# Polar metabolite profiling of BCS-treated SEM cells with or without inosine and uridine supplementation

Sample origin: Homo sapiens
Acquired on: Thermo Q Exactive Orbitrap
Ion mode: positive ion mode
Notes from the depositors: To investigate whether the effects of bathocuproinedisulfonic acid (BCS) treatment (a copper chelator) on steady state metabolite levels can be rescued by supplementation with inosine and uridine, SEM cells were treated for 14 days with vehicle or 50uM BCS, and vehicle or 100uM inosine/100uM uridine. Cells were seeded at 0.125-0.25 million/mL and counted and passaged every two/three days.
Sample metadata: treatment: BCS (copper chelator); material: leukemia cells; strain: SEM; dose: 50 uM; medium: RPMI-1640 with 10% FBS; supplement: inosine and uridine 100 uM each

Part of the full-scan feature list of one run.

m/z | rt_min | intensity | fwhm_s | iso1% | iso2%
714.976 | 13.41 | 9.8e4 | 17 | - | -
199.169 | 13.41 | 3.8e4 | 90 | - | -
84.081 | 13.43 | 9.7e4 | 24 | - | -
199.091 | 13.43 | 8.4e4 | 23 | - | -
714.391 | 13.43 | 6.3e4 | 8 | - | -
659.825 | 13.43 | 4.3e4 | 7 | - | -
993.304 | 13.43 | 3.9e4 | 8 | - | -
136.100 | 13.45 | 1.1e5 | 21 | - | -
191.077 | 13.45 | 5.2e4 | 23 | - | -
177.109 | 13.47 | 1.2e5 | 23 | - | -
250.177 | 13.47 | 4.0e4 | 64 | - | -
714.892 | 13.49 | 9.6e4 | 24 | - | -
714.809 | 13.51 | 1.5e5 | 13 | - | -
779.699 | 13.51 | 1.0e5 | 19 | - | -
154.130 | 13.51 | 5.3e4 | 23 | - | -
288.195 | 13.51 | 4.3e4 | 77 | - | -
118.090 | 13.53 | 4.7e4 | 24 | - | -
618.323 | 13.55 | 5.7e4 | 10 | - | -
779.790 | 13.59 | 4.5e4 | 24 | - | -
659.746 | 13.61 | 5.1e4 | 18 | - | -
401.032 | 13.67 | 5.0e4 | 24 | - | -
132.066 | 13.69 | 5.7e5 | 5 | - | -
101.071 | 13.69 | 3.2e5 | 5 | - | -
221.003 | 13.69 | 2.3e5 | 5 | - | -
129.066 | 13.69 | 1.2e5 | 5 | - | -
206.067 | 13.69 | 7.2e4 | 17 | - | -
153.066 | 13.69 | 6.5e4 | 13 | - | -
182.081 | 13.69 | 6.4e4 | 23 | - | -
186.076 | 13.69 | 6.2e4 | 6 | - | -
418.961 | 13.69 | 5.7e4 | 33 | - | -
113.071 | 13.69 | 4.6e4 | 12 | - | -
168.065 | 13.69 | 4.5e4 | 31 | - | -
386.995 | 13.69 | 4.4e4 | 12 | - | -
712.077 | 13.71 | 6.5e4 | 7 | - | -
328.109 | 13.71 | 3.8e4 | 35 | - | -
349.039 | 13.73 | 1.4e5 | 19 | - | -
621.693 | 13.73 | 9.2e4 | 7 | - | -
366.066 | 13.75 | 4.7e5 | 19 | 14 | -
710.219 | 13.75 | 2.6e5 | 69 | - | -
371.021 | 13.75 | 2.6e5 | 19 | 13 | -
393.003 | 13.75 | 7.1e4 | 20 | - | -
621.818 | 13.75 | 6.0e4 | 30 | - | -
331.029 | 13.75 | 3.8e4 | 14 | - | -
993.906 | 13.77 | 6.5e4 | 77 | - | -
224.979 | 13.77 | 4.5e4 | 68 | - | -
710.076 | 13.79 | 2.9e5 | 138 | - | -
709.933 | 13.81 | 3.5e5 | 108 | - | -
175.110 | 13.81 | 2.7e5 | 14 | - | -
175.128 | 13.81 | 1.6e5 | 7 | - | -
828.422 | 13.81 | 1.1e5 | 40 | - | -
247.088 | 13.81 | 4.1e4 | 67 | - | -
172.097 | 13.81 | 4.0e4 | 36 | - | -
706.367 | 13.81 | 3.9e4 | 16 | - | -
185.118 | 13.83 | 8.3e4 | 7 | - | -
281.029 | 13.83 | 6.1e4 | 24 | - | -
297.959 | 13.83 | 4.1e4 | 11 | - | -
621.568 | 13.85 | 1.8e5 | 19 | - | -
828.589 | 13.85 | 7.9e4 | 19 | - | -
711.933 | 13.85 | 7.3e4 | 17 | - | -
993.505 | 13.85 | 6.6e4 | 44 | - | -
232.093 | 13.85 | 3.9e4 | 107 | - | -
70.065 | 13.87 | 2.4e5 | 8 | - | -
270.148 | 13.91 | 1.5e5 | 113 | - | -
993.705 | 13.91 | 7.7e4 | 52 | - | -
75.075 | 13.91 | 6.9e4 | 7 | - | -
827.753 | 13.91 | 5.6e4 | 12 | - | -
244.932 | 13.91 | 5.4e4 | 52 | - | -
175.142 | 13.91 | 4.8e4 | 11 | - | -
271.226 | 13.91 | 4.5e4 | 41 | - | -
621.192 | 13.93 | 1.8e5 | 10 | - | -
993.303 | 13.93 | 9.7e4 | 14 | - | -
560.108 | 13.93 | 7.2e4 | 20 | - | -
710.649 | 13.93 | 6.5e4 | 35 | - | -
766.698 | 13.93 | 5.4e4 | 11 | - | -
159.157 | 13.93 | 5.4e4 | 108 | - | -
73.063 | 13.93 | 5.2e4 | 10 | - | -
141.091 | 13.93 | 3.9e4 | 7 | - | -
710.363 | 13.95 | 1.9e5 | 6 | - | -
618.197 | 13.95 | 7.4e4 | 23 | - | -
317.049 | 13.95 | 5.4e4 | 21 | - | -
120.102 | 13.95 | 4.8e4 | 222 | - | -
130.097 | 13.97 | 5.1e5 | 27 | - | -
253.096 | 13.97 | 1.3e5 | 25 | - | -
75.075 | 13.97 | 1.1e5 | 6 | - | -
159.096 | 13.97 | 5.6e4 | 26 | - | -
167.034 | 13.97 | 4.0e4 | 145 | - | -
118.065 | 13.97 | 4.0e4 | 220 | - | -
197.101 | 13.99 | 4.9e5 | 25 | - | -
827.921 | 13.99 | 1.2e5 | 27 | - | -
710.506 | 13.99 | 1.0e5 | 35 | - | -
185.138 | 13.99 | 6.9e4 | 17 | - | -
367.004 | 13.99 | 4.7e4 | 53 | - | -
238.114 | 13.99 | 4.6e4 | 27 | - | -
101.060 | 13.99 | 4.1e4 | 168 | - | -
213.075 | 13.99 | 4.1e4 | 15 | - | -
184.130 | 14.01 | 3.5e5 | 29 | - | -
185.118 | 14.01 | 1.8e5 | 29 | - | -
167.104 | 14.01 | 1.6e5 | 26 | - | -
179.090 | 14.01 | 5.8e4 | 27 | - | -
295.067 | 14.01 | 5.6e4 | 14 | - | -
175.125 | 14.03 | 4.1e5 | 25 | - | -
70.065 | 14.03 | 3.7e5 | 21 | - | -
119.085 | 14.03 | 1.9e5 | 10 | - | -
621.317 | 14.03 | 1.8e5 | 10 | - | -
207.109 | 14.03 | 1.4e5 | 25 | - | -
709.646 | 14.03 | 1.2e5 | 18 | - | -
386.206 | 14.03 | 5.4e4 | 18 | - | -
302.994 | 14.03 | 4.2e4 | 8 | - | -
294.115 | 14.03 | 3.8e4 | 46 | - | -
158.092 | 14.05 | 6.5e5 | 29 | - | -
175.127 | 14.05 | 4.5e5 | 30 | - | -
175.056 | 14.05 | 2.8e5 | 11 | - | -
219.083 | 14.05 | 2.0e5 | 26 | - | -
157.108 | 14.05 | 1.1e5 | 24 | - | -
219.109 | 14.05 | 5.4e4 | 23 | - | -
167.116 | 14.05 | 4.1e4 | 15 | - | -
400.305 | 14.05 | 4.0e4 | 110 | - | -
180.102 | 14.05 | 3.9e4 | 48 | - | -
227.175 | 14.05 | 3.9e4 | 30 | - | -
140.143 | 14.05 | 3.8e4 | 81 | - | -
203.102 | 14.07 | 7.8e5 | 5 | - | -
231.097 | 14.07 | 7.5e5 | 6 | - | -
148.060 | 14.07 | 7.0e5 | 5 | - | -
258.109 | 14.07 | 4.0e5 | 6 | - | -
132.065 | 14.07 | 3.9e5 | 6 | - | -
201.087 | 14.07 | 3.3e5 | 6 | - | -
221.003 | 14.07 | 3.2e5 | 7 | - | -
101.071 | 14.07 | 2.6e5 | 7 | - | -
167.081 | 14.07 | 2.3e5 | 11 | - | -
173.092 | 14.07 | 2.2e5 | 7 | - | -
232.081 | 14.07 | 2.0e5 | 6 | - | -
175.182 | 14.07 | 1.8e5 | 11 | - | -
213.087 | 14.07 | 1.5e5 | 7 | - | -
138.105 | 14.07 | 1.5e5 | 30 | - | -
122.084 | 14.07 | 1.2e5 | 11 | - | -
129.066 | 14.07 | 1.1e5 | 10 | - | -
141.066 | 14.07 | 9.8e4 | 8 | - | -
104.107 | 14.07 | 9.7e4 | 10 | - | -
162.112 | 14.07 | 8.5e4 | 8 | - | -
242.985 | 14.07 | 7.3e4 | 24 | - | -
113.071 | 14.07 | 6.5e4 | 23 | - | -
233.076 | 14.07 | 6.0e4 | 38 | - | -
229.091 | 14.07 | 5.2e4 | 22 | - | -
712.362 | 14.07 | 5.0e4 | 25 | - | -
213.123 | 14.07 | 3.9e4 | 105 | - | -
621.066 | 14.09 | 8.2e4 | 12 | - | -
175.143 | 14.09 | 6.8e4 | 32 | - | -
74.023 | 14.09 | 6.4e4 | 25 | - | -
177.126 | 14.09 | 5.9e4 | 33 | - | -
993.904 | 14.09 | 5.8e4 | 20 | - | -
87.079 | 14.09 | 5.1e4 | 29 | - | -
308.279 | 14.09 | 4.2e4 | 8 | - | -
175.179 | 14.11 | 2.6e5 | 21 | - | -
175.134 | 14.11 | 7.7e4 | 35 | - | -
712.005 | 14.11 | 6.9e4 | 12 | - | -
712.221 | 14.11 | 6.3e4 | 22 | - | -
175.112 | 14.13 | 4.3e5 | 31 | - | -
328.109 | 14.13 | 4.3e4 | 64 | - | -
712.076 | 14.15 | 5.8e4 | 26 | - | -
752.512 | 14.15 | 4.2e4 | 6 | - | -
191.164 | 14.15 | 4.0e4 | 74 | - | -
163.148 | 14.15 | 3.8e4 | 10 | - | -
175.102 | 14.17 | 6.6e4 | 8 | - | -
175.099 | 14.17 | 4.3e4 | 29 | - | -
435.219 | 14.17 | 4.1e4 | 58 | - | -
206.055 | 14.17 | 3.8e4 | 58 | - | -
711.934 | 14.19 | 5.8e4 | 6 | - | -
706.081 | 14.19 | 4.2e4 | 12 | - | -
175.058 | 14.21 | 2.1e5 | 20 | - | -
119.085 | 14.23 | 2.0e5 | 16 | - | -
428.036 | 14.23 | 4.4e4 | 11 | - | -
621.693 | 14.29 | 9.9e4 | 19 | - | -
828.590 | 14.29 | 6.8e4 | 14 | - | -
175.059 | 14.33 | 9.9e4 | 7 | - | -
526.104 | 14.37 | 6.4e4 | 36 | - | -
712.363 | 14.37 | 6.0e4 | 16 | - | -
752.512 | 14.37 | 4.0e4 | 22 | - | -
118.089 | 14.39 | 6.8e4 | 15 | - | -
712.150 | 14.41 | 5.6e4 | 16 | - | -
531.059 | 14.43 | 3.9e4 | 34 | - | -
189.135 | 14.45 | 1.8e5 | 27 | - | -
712.220 | 14.55 | 6.7e4 | 32 | - | -
247.093 | 14.61 | 4.5e4 | 15 | - | -
712.149 | 14.61 | 4.1e4 | 6 | - | -
706.225 | 14.61 | 3.9e4 | 29 | - | -
621.818 | 14.65 | 5.1e4 | 64 | - | -
709.790 | 14.71 | 2.2e5 | 55 | - | -
618.197 | 14.71 | 6.4e4 | 13 | - | -
432.279 | 14.73 | 3.9e4 | 99 | - | -
185.092 | 14.89 | 7.1e5 | 5 | - | -
249.108 | 14.89 | 6.3e5 | 5 | - | -
147.076 | 14.89 | 5.7e5 | 5 | - | -
247.092 | 14.89 | 4.7e5 | 5 | - | -
166.071 | 14.89 | 3.9e5 | 5 | - | -
203.103 | 14.89 | 2.0e5 | 5 | - | -
132.065 | 14.89 | 1.9e5 | 5 | - | -
221.003 | 14.89 | 1.7e5 | 5 | - | -
201.087 | 14.89 | 1.2e5 | 5 | - | -
230.027 | 14.89 | 4.9e4 | 154 | - | -
171.076 | 14.89 | 3.9e4 | 34 | - | -
